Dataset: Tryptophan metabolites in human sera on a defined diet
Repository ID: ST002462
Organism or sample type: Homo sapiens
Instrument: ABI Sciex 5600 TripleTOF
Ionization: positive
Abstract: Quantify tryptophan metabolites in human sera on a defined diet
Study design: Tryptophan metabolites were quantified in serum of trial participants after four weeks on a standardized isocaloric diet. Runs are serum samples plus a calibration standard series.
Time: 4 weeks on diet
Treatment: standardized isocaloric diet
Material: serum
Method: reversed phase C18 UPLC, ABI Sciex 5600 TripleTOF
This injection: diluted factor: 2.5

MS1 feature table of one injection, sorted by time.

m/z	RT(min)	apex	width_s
186.131	8.40	2.4e2	12
131.979	8.40	2.3e2	16
191.125	8.40	2.1e2	12
278.203	8.40	2.0e2	9
444.372	8.40	2.0e2	9
207.124	8.40	1.7e2	16
327.117	8.40	1.7e2	9
161.028	8.40	1.7e2	18
167.088	8.40	1.6e2	18
143.047	8.40	1.5e2	11
99.051	8.40	1.5e2	7
133.941	8.40	1.3e2	14
158.133	8.40	1.2e2	28
129.079	8.40	1.1e2	55
307.190	8.40	1.1e2	14
294.275	8.40	1.0e2	9
158.168	8.40	1.0e2	23
191.956	8.40	9.4e1	23
115.950	8.40	7.7e1	28
108.971	8.40	6.6e1	21
126.975	8.43	5.0e2	62
195.932	8.43	4.7e2	28
97.972	8.43	3.6e2	32
55.937	8.43	2.7e2	34
223.157	8.43	2.2e2	14
84.003	8.43	1.8e2	37
138.992	8.43	1.1e2	28
155.097	8.43	1.0e2	39
153.069	8.43	8.7e1	25
171.164	8.43	8.4e1	23
132.016	8.43	7.9e1	25
198.098	8.43	6.2e1	32
68.998	8.43	5.8e1	28
56.015	8.43	5.1e1	23
122.107	8.47	5.0e2	32
279.125	8.47	4.3e2	23
143.972	8.47	4.0e2	28
149.107	8.47	3.6e2	11
253.207	8.47	2.2e2	28
301.176	8.47	2.0e2	18
103.963	8.47	1.9e2	14
313.181	8.47	1.9e2	14
239.115	8.47	1.8e2	21
140.082	8.47	1.6e2	28
185.004	8.47	1.6e2	12
413.316	8.47	1.5e2	11
104.018	8.47	1.5e2	16
172.994	8.47	1.3e2	34
370.399	8.47	1.2e2	37
110.018	8.47	1.2e2	21
167.933	8.47	1.2e2	28
99.957	8.47	1.1e2	51
113.116	8.47	1.1e2	18
125.997	8.47	1.1e2	16
171.015	8.47	1.0e2	21
141.083	8.47	7.5e1	14
116.081	8.47	5.7e1	21
60.048	8.51	6.9e2	25
80.055	8.51	4.7e2	51
194.136	8.51	3.0e2	23
55.011	8.51	2.9e2	34
69.998	8.51	2.7e2	37
111.089	8.51	1.9e2	18
69.049	8.51	1.9e2	34
199.151	8.51	1.2e2	14
70.996	8.51	1.1e2	117
116.984	8.51	9.7e1	60
85.001	8.51	8.8e1	37
74.065	8.51	7.5e1	57
237.175	8.51	6.5e1	32
245.107	8.51	5.9e1	28
100.940	8.51	5.0e1	34
225.140	8.55	3.3e2	14
233.010	8.63	7.2e2	7
180.005	8.63	6.3e2	7
274.205	8.63	5.0e2	9
193.142	8.63	4.3e2	21
203.074	8.63	2.7e2	28
165.108	8.63	2.2e2	16
235.156	8.63	2.0e2	16
130.097	8.63	2.0e2	21
109.074	8.63	1.8e2	16
271.293	8.63	1.4e2	16
395.373	8.63	1.3e2	21
153.105	8.66	7.7e2	14
135.092	8.66	5.1e2	9
143.120	8.66	5.1e2	11
107.094	8.66	4.3e2	9
266.158	8.66	4.3e2	16
293.248	8.66	3.3e2	18
287.140	8.66	2.4e2	21
371.359	8.66	1.5e2	46
346.113	8.66	1.5e2	25
79.060	8.66	9.6e1	48
371.146	8.66	9.1e1	21
375.279	8.74	2.1e2	18
367.344	8.74	7.3e1	37
139.125	8.78	6.3e2	9
271.147	8.78	2.0e2	11
121.112	8.78	1.8e2	18
